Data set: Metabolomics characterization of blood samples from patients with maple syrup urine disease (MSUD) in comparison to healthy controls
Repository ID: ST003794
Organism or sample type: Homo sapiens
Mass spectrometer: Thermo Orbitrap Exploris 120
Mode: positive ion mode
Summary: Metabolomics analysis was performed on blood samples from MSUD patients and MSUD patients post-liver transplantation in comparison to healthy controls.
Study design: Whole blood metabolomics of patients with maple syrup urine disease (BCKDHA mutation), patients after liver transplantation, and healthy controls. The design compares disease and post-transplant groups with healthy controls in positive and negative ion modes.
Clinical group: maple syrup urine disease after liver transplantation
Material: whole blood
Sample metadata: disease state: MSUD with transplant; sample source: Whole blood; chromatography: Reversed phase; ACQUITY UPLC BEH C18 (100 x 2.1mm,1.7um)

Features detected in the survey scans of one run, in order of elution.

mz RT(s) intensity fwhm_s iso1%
207.017 140 1.4e5 6 -
352.321 140 3.2e5 4 26
111.522 140 2.4e5 3 -
418.748 140 2.2e5 4 -
463.343 140 2.2e5 4 60
596.265 140 1.7e5 5 -
132.531 140 1.5e5 6 -
476.275 140 1.4e5 21 -
130.159 140 1.6e6 3 -
112.018 140 8.7e5 5 -
109.023 140 4.2e5 4 -
131.534 140 4.0e5 5 -
540.447 140 3.6e5 5 -
159.969 140 3.5e5 5 -
130.533 140 3.2e5 5 -
226.012 140 2.4e5 5 -
180.990 140 2.0e5 4 -
605.424 140 1.6e5 6 -
90.507 140 1.4e5 7 -
451.325 140 1.3e5 6 -
154.990 140 1.2e6 5 -
517.371 140 5.2e5 5 24
561.397 140 3.1e5 5 35
480.345 140 2.7e5 13 28
141.983 140 2.1e5 5 -
584.473 140 2.1e5 5 34
437.303 140 1.9e5 4 -
99.014 140 1.7e5 2 -
794.531 140 1.7e5 27 -
443.220 140 1.6e5 6 -
97.515 140 1.5e5 4 -
441.329 140 1.3e5 4 60
138.995 140 1.2e5 5 -
429.319 141 9.4e5 5 25
796.526 141 3.5e5 19 -
343.286 141 3.2e5 43 -
140.996 141 2.4e5 5 -
406.748 141 1.9e5 5 59
427.246 141 1.9e5 6 -
113.017 141 1.4e5 4 -
534.296 141 1.3e6 11 -
408.368 141 1.1e6 5 22
452.395 141 7.5e5 5 27
496.421 141 7.1e5 5 31
688.521 141 6.2e5 5 35
385.292 141 5.6e5 5 24
363.311 141 4.3e5 5 29
489.319 141 2.5e5 4 40
445.293 141 1.6e5 4 -
820.600 141 1.3e5 5 -
101.071 141 1.6e6 1 -
644.495 141 1.0e6 6 34
336.311 141 5.6e5 6 -
533.345 141 2.7e5 5 -
99.512 141 2.7e5 5 -
577.371 141 2.6e5 4 -
580.361 141 2.0e5 11 -
86.953 141 2.0e5 32 -
621.398 141 1.9e5 5 -
558.448 141 1.7e5 5 -
417.278 141 1.5e5 4 -
111.522 141 1.5e5 3 -
357.240 141 1.3e5 5 -
401.266 141 1.3e5 5 -
821.529 141 1.2e5 9 49
473.345 141 6.7e5 5 26
364.342 142 7.8e5 5 -
666.435 142 7.0e5 9 -
773.553 142 3.2e5 30 -
797.529 142 1.7e5 20 -
470.396 142 1.4e5 5 -
741.527 142 1.3e5 20 -
612.181 142 1.2e5 15 50
341.266 142 3.5e5 5 24
384.347 142 3.1e5 5 -
337.314 143 1.3e5 6 -
622.409 143 3.0e5 12 36
688.416 143 2.0e5 10 -
365.345 143 1.6e5 5 -
448.363 143 1.3e5 3 -
804.553 143 5.5e5 29 -
319.284 143 2.5e5 5 20
398.363 144 3.7e5 6 32
667.438 144 2.2e5 9 -
818.591 144 3.4e5 26 -
729.591 144 1.6e5 31 -
470.350 144 1.4e5 5 59
448.337 144 1.2e5 5 -
115.123 144 2.2e5 94 -
342.278 144 1.9e5 36 -
492.363 144 1.2e5 6 -
240.181 144 1.6e5 39 -
425.342 144 1.2e5 5 37
744.555 145 1.4e5 42 -
554.176 145 7.6e5 4 44
809.589 145 5.1e5 31 -
610.184 145 3.5e5 17 47
450.379 145 3.4e5 4 30
746.563 145 2.7e5 5 40
582.207 145 2.4e5 4 46
409.201 145 2.3e5 4 -
455.296 145 2.0e5 24 -
371.101 145 2.0e5 4 23
478.410 145 1.3e5 4 -
790.589 145 1.2e5 4 53
559.132 145 1.2e5 4 43
703.541 145 1.9e5 6 28
399.211 145 1.7e5 4 -
481.312 145 1.6e5 21 -
377.229 146 1.0e6 5 17
116.107 146 3.4e5 82 -
658.511 147 7.9e5 5 39
636.424 147 6.6e5 9 32
734.571 147 1.4e5 18 -
614.484 147 1.3e6 5 33
702.537 147 4.4e5 5 -
207.124 147 1.7e5 98 -
658.406 147 1.6e5 8 42
830.570 147 1.6e5 14 -
808.586 147 8.8e5 32 -
454.293 147 7.4e5 25 -
554.463 147 2.2e5 6 36
151.096 147 2.1e5 6 -
575.413 147 1.9e5 5 38
343.787 147 1.7e5 8 -
840.574 147 1.5e5 26 -
547.361 147 1.3e5 6 -
767.578 147 1.3e5 19 -
483.409 147 1.5e6 5 15
510.437 147 7.4e5 5 28
459.308 147 1.6e5 5 36
487.361 148 8.6e5 5 29
531.387 148 3.5e5 5 36
195.123 148 3.0e5 53 -
503.335 148 1.7e5 5 -
377.326 148 7.5e5 5 -
805.556 148 3.2e5 29 -
421.352 148 2.1e5 5 -
740.523 148 2.1e5 32 -
725.558 148 2.0e5 22 -
689.560 148 1.3e5 44 -
466.410 148 1.5e6 5 26
378.358 148 1.4e6 6 21
350.326 148 1.2e6 6 20
399.308 148 1.0e6 5 21
257.267 148 6.5e5 5 -
702.563 148 3.5e5 39 -
766.575 148 2.3e5 32 -
769.560 148 1.5e5 27 -
101.071 149 1.6e6 2 -
355.282 149 7.3e5 5 21
354.337 149 2.2e5 4 -
297.290 149 1.3e5 5 -
662.440 149 1.5e5 10 -
480.309 149 5.7e5 22 -
333.300 149 3.8e5 5 24
360.257 149 3.3e5 5 25
282.279 149 1.8e5 4 -
781.053 149 1.2e5 4 -
786.602 150 1.4e6 55 48
703.576 150 1.3e6 30 45
701.560 150 7.5e5 36 -
675.544 150 6.8e5 38 42
651.443 150 5.6e5 10 -
84.286 150 4.5e5 11 -
510.356 150 3.9e5 14 -
672.422 150 3.2e5 8 46
819.594 150 1.6e5 29 -
766.539 150 1.4e5 40 56
464.314 150 1.2e5 14 -
798.564 150 1.8e5 37 -
608.393 150 1.4e5 18 -
67.042 150 1.3e5 18 -
650.440 150 1.5e6 10 -
652.445 150 1.3e5 9 -
417.336 151 1.9e5 4 29
101.071 151 1.5e6 3 -
399.325 151 1.2e5 6 -
566.382 153 1.9e5 10 -
334.310 153 1.3e5 5 -
110.020 153 1.2e6 6 -
202.078 154 1.7e6 6 -
182.985 154 6.5e5 6 -
98.512 154 4.4e5 6 -
89.507 154 2.1e5 7 -
84.286 154 5.0e5 3 -
84.398 154 2.4e5 44 -
154.990 154 2.2e5 5 -
672.526 154 2.1e5 8 65
329.270 154 1.8e5 28 -
521.420 154 1.7e5 4 -
110.522 154 1.3e5 4 -
732.554 154 5.1e5 43 48
628.500 154 3.1e5 8 -
141.959 154 2.0e5 5 -
846.549 154 1.5e5 16 -
676.455 154 1.5e5 11 -
816.623 154 1.4e5 29 -
716.552 154 1.4e5 8 -
796.585 155 1.3e5 23 -
413.341 155 1.7e5 4 -
629.503 155 1.3e5 8 -
469.389 156 1.3e5 5 42
101.071 156 1.3e6 1 -
584.474 156 4.7e5 7 34
391.342 156 3.5e5 6 28
834.603 156 1.7e5 27 -
496.421 156 1.0e6 5 27
436.400 156 8.5e5 5 26
540.447 156 6.1e5 7 33
84.286 156 4.8e5 13 -
501.376 156 1.5e5 7 -
811.669 156 1.2e5 26 -
770.062 156 1.2e5 18 55
452.395 157 1.7e6 6 24
364.342 157 7.9e5 6 23
413.324 157 5.0e5 5 23
457.350 157 4.7e5 6 29
369.297 157 3.8e5 6 -
480.426 157 3.6e5 5 25
762.592 157 2.0e5 49 -
508.376 157 1.9e5 17 32
777.584 157 1.4e5 21 -
524.452 157 1.2e5 8 34
130.159 157 1.6e6 3 -
392.373 157 7.4e5 6 27
347.316 157 1.7e5 7 24
427.357 157 1.4e5 4 39
482.361 157 3.9e5 16 -
445.310 157 1.6e5 6 -
621.311 159 2.8e5 4 -
130.159 160 1.5e6 3 -
666.369 160 1.3e6 4 37
802.596 160 2.1e5 55 -
806.552 160 1.2e5 1 -
679.364 160 1.2e5 4 38
123.092 160 1.5e5 82 -
638.337 161 8.8e5 4 36
622.408 161 3.0e5 13 -
643.293 161 2.2e5 4 -
628.195 161 2.1e5 4 52
664.353 161 1.3e5 4 -
754.537 161 1.8e5 16 46
828.536 162 1.9e5 17 -
663.454 162 1.7e5 9 -
708.512 162 4.6e5 13 47
680.480 162 2.7e5 9 -
88.112 163 1.5e6 6 -
101.071 164 1.3e6 2 -
546.353 164 4.2e5 19 29
788.617 164 3.4e5 65 -
776.581 164 2.7e5 24 -
794.606 164 2.2e5 41 52
694.466 164 1.2e5 10 -
706.539 164 1.3e5 43 45
681.484 164 1.2e5 9 -
83.061 165 1.0e6 1 -
87.092 165 8.5e5 1 -
99.056 165 6.0e5 1 -
111.092 165 4.5e5 1 -
113.108 165 3.5e5 1 -
123.079 165 2.4e5 2 -
95.061 165 1.3e5 2 -
310.310 166 8.9e5 5 21
664.456 166 2.3e5 15 -
831.556 166 1.8e5 30 -
809.572 166 1.4e5 20 30
101.071 167 1.2e6 2 -
284.295 167 1.4e6 6 18
336.326 167 5.5e5 5 22
536.166 167 1.2e6 9 39
419.352 167 2.5e5 5 37
441.334 168 1.4e5 3 30
202.078 168 1.6e6 8 -
84.286 168 4.2e5 3 -
401.341 168 1.2e5 5 -
101.071 169 1.2e6 3 -
251.185 169 1.8e5 83 -
87.092 169 6.2e5 1 -
83.061 169 6.1e5 1 -
99.056 169 4.7e5 1 -
111.092 169 3.7e5 1 -
113.108 169 2.5e5 1 -
123.079 169 1.9e5 1 -
202.078 170 1.6e6 2 -
146.980 170 1.5e6 12 -
830.553 170 3.5e5 32 -
808.570 170 3.1e5 25 -
806.552 170 1.3e5 6 -
88.112 171 1.6e6 4 -
84.286 171 3.7e5 3 -
388.288 171 2.6e5 7 -
130.159 172 1.6e6 14 -
202.078 172 1.6e6 2 -
101.071 172 1.2e6 2 -
391.284 173 1.2e5 4 28
202.078 173 1.6e6 2 -
116.144 174 5.8e5 58 -
87.092 174 3.8e5 1 -
99.056 174 3.2e5 2 -
111.092 174 2.4e5 2 -
678.471 174 2.3e5 20 -
113.108 174 2.0e5 2 -
113.071 174 1.2e5 2 -
83.061 175 5.4e5 1 -
97.076 175 2.6e5 1 -
123.079 175 2.4e5 1 -
101.071 175 1.2e6 3 -
84.286 177 3.5e5 4 -
832.568 177 1.2e5 18 -
101.071 178 1.2e6 2 -
202.078 178 1.6e6 2 -
415.357 179 1.8e5 6 33
84.286 180 3.5e5 2 -
174.128 180 1.3e5 98 -
202.078 180 1.6e6 2 -
101.071 180 1.2e6 2 -
99.056 181 3.8e5 1 -
83.061 181 3.2e5 1 -
123.079 181 1.9e5 1 -
87.092 181 1.9e5 1 -
130.159 181 1.5e6 2 -
101.071 182 1.3e6 3 -
84.286 183 2.9e5 2 -
130.159 183 1.6e6 3 -
730.539 184 1.8e5 33 -
202.078 184 1.6e6 3 -
146.980 185 1.5e6 6 -
788.544 186 5.3e5 24 -
84.286 186 3.0e5 19 -
207.159 186 2.2e5 79 -
146.980 187 1.5e6 5 -
399.326 187 1.4e5 5 34
202.078 187 1.6e6 2 -
101.071 188 1.2e6 1 -
385.347 188 7.2e5 7 -
110.020 188 2.9e5 11 -
675.676 188 1.4e5 2 50
321.315 188 1.2e5 5 32
101.071 188 1.3e6 3 -
367.336 189 1.3e6 7 30
80.037 189 4.7e5 86 -
82.053 189 2.7e5 79 -
99.055 189 2.6e5 1 -
386.350 189 2.2e5 7 18
123.079 189 1.7e5 1 -
83.061 189 1.6e5 1 -
97.076 189 1.3e5 2 -
84.081 189 1.3e5 1 -
403.348 189 1.8e5 6 -
182.985 190 2.0e5 13 -
236.168 190 1.3e5 15 -
619.491 191 4.0e5 9 44
299.258 192 1.9e5 9 -
202.078 192 1.7e6 4 -
101.071 192 1.3e6 3 -
614.536 193 1.4e5 8 -
146.980 193 1.4e6 4 -
789.547 195 2.6e5 24 -
732.519 195 1.9e5 6 36
792.567 195 1.6e5 20 -
281.247 195 1.6e5 9 22
758.534 195 1.2e5 10 42
130.159 195 1.5e6 4 -
101.071 195 1.3e6 4 -
425.339 196 1.5e5 5 -
202.078 197 1.7e6 2 -
403.357 197 2.9e5 5 29
202.078 198 1.6e6 1 -
83.061 199 4.4e5 1 -
123.079 199 3.4e5 1 -
99.056 199 2.7e5 1 -
97.076 199 1.8e5 2 -
87.092 199 1.4e5 1 -
101.071 199 1.6e6 2 -
146.980 199 1.3e6 6 -
202.078 202 1.7e6 4 -
130.159 202 1.6e6 2 -
86.097 202 8.7e5 4 -
146.980 204 1.5e6 2 -
252.217 204 2.1e5 21 -
116.144 206 5.2e5 19 -
86.097 207 1.2e6 5 -
201.233 207 2.3e5 9 -
131.162 207 1.6e5 91 -
104.107 207 4.7e5 95 6
99.056 207 3.4e5 1 -
123.079 207 3.1e5 1 -
83.060 207 2.5e5 1 -
121.966 207 2.2e5 10 -
97.076 207 1.3e5 1 -
816.623 208 1.8e5 15 -
118.123 208 5.5e5 14 -
202.078 209 1.7e6 3 -
173.201 209 9.2e5 11 -
128.144 209 1.4e5 9 -
90.977 210 1.5e6 5 -
190.957 210 1.7e5 9 -
100.112 210 5.8e5 12 6
172.189 210 2.9e5 11 -
